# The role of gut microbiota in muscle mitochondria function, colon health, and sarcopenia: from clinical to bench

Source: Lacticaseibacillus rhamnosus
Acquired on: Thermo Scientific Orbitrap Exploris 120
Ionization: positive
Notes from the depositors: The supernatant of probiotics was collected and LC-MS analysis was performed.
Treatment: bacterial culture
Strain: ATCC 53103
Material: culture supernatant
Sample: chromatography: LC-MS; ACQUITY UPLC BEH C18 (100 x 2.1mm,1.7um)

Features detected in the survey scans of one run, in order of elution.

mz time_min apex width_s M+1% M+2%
809.4 4.04 5.2e5 5 56 -
794.3 4.04 5.2e5 5 - -
756.4 4.05 5.6e6 3 35 15
906.4 4.05 4.2e6 4 40 -
231.1 4.05 2.3e6 3 - -
778.3 4.05 2.2e6 3 48 -
262.1 4.05 2.2e6 7 - -
854.4 4.05 1.9e6 3 41 -
928.4 4.05 1.2e6 3 50 -
576.3 4.05 1.0e6 5 - -
730.3 4.05 9.8e5 3 29 -
576.8 4.05 8.0e5 4 - -
464.7 4.05 7.2e5 4 - -
444.2 4.05 7.0e5 5 - -
374.2 4.05 6.9e5 4 - -
581.3 4.05 6.0e5 4 - -
230.1 4.07 6.5e6 3 - -
205.1 4.07 3.3e6 3 10 -
213.1 4.07 3.3e6 5 10 -
454.3 4.07 3.2e6 5 25 -
273.1 4.07 2.5e6 5 - -
430.2 4.07 1.8e6 3 19 -
575.3 4.07 1.6e6 4 - -
575.8 4.07 1.3e6 3 - -
227.7 4.07 1.0e6 7 - -
687.4 4.07 9.8e5 4 32 27
414.2 4.07 9.7e5 5 - -
813.4 4.07 8.7e5 3 43 -
755.4 4.07 7.7e5 3 - -
753.8 4.07 7.5e5 3 - -
586.3 4.07 6.2e5 3 - -
509.3 4.07 5.9e5 10 - -
703.3 4.07 5.5e5 5 51 -
286.1 4.08 7.4e6 3 - -
370.7 4.08 7.3e6 3 10 -
528.3 4.08 7.2e6 3 22 -
837.5 4.08 4.6e6 3 47 12
740.4 4.08 4.5e6 3 40 10
419.7 4.08 4.5e6 4 - -
371.2 4.08 2.6e6 3 - -
634.3 4.08 2.0e6 3 - -
783.4 4.08 1.8e6 3 43 -
446.2 4.08 1.6e6 4 - -
227.1 4.08 1.4e6 3 - -
303.1 4.08 1.3e6 5 - -
681.3 4.08 1.3e6 3 29 -
190.1 4.08 1.2e6 3 - -
594.3 4.08 7.2e5 7 40 -
753.3 4.08 7.0e5 4 - -
672.8 4.08 6.3e5 5 32 -
673.3 4.08 5.9e5 3 - -
604.3 4.08 5.2e5 3 - -
427.7 4.08 5.2e5 3 - -
415.2 4.08 5.0e5 3 - -
653.4 4.09 4.0e6 3 36 14
248.2 4.09 3.7e6 3 - -
678.3 4.09 3.7e6 3 36 7
275.1 4.09 3.6e6 5 - -
844.4 4.09 1.8e6 3 46 -
922.4 4.09 1.0e6 5 52 22
873.0 4.09 8.7e5 3 38 -
580.3 4.09 8.1e5 7 - -
872.5 4.09 8.0e5 3 51 -
412.2 4.09 6.7e5 4 - -
577.2 4.09 5.5e5 4 - -
463.2 4.09 5.3e5 3 - -
287.1 4.10 3.2e6 3 12 -
315.2 4.10 1.3e6 3 - -
591.3 4.10 9.2e5 3 - -
632.3 4.10 5.9e5 5 43 -
503.2 4.10 5.3e5 3 - -
591.8 4.10 5.0e5 3 - -
278.1 4.11 2.9e6 4 - -
296.1 4.11 2.5e6 4 - -
798.3 4.11 2.0e6 3 41 -
381.1 4.11 1.6e6 4 16 -
282.1 4.11 1.6e6 5 13 -
293.1 4.11 1.5e6 5 - -
802.3 4.11 1.5e6 4 33 -
361.2 4.11 1.0e6 5 - -
192.1 4.11 8.2e5 3 - -
264.1 4.11 7.4e5 4 - -
464.2 4.11 6.6e5 3 - -
178.1 4.11 6.5e5 3 - -
243.1 4.12 2.5e6 5 - -
191.1 4.12 2.0e6 3 - -
667.4 4.12 1.5e6 5 37 -
717.9 4.12 1.4e6 3 24 -
718.4 4.12 1.1e6 5 - -
403.2 4.12 1.0e6 3 - -
235.1 4.12 8.8e5 7 - -
421.2 4.12 6.4e5 5 - -
337.2 4.12 5.8e5 3 - -
768.4 4.12 5.7e5 16 - -
244.1 4.13 4.3e6 5 - -
558.3 4.13 3.4e6 3 23 8
258.1 4.13 3.4e6 3 - -
724.4 4.13 3.3e6 3 33 -
724.9 4.13 2.5e6 3 - -
568.3 4.13 2.4e6 6 28 -
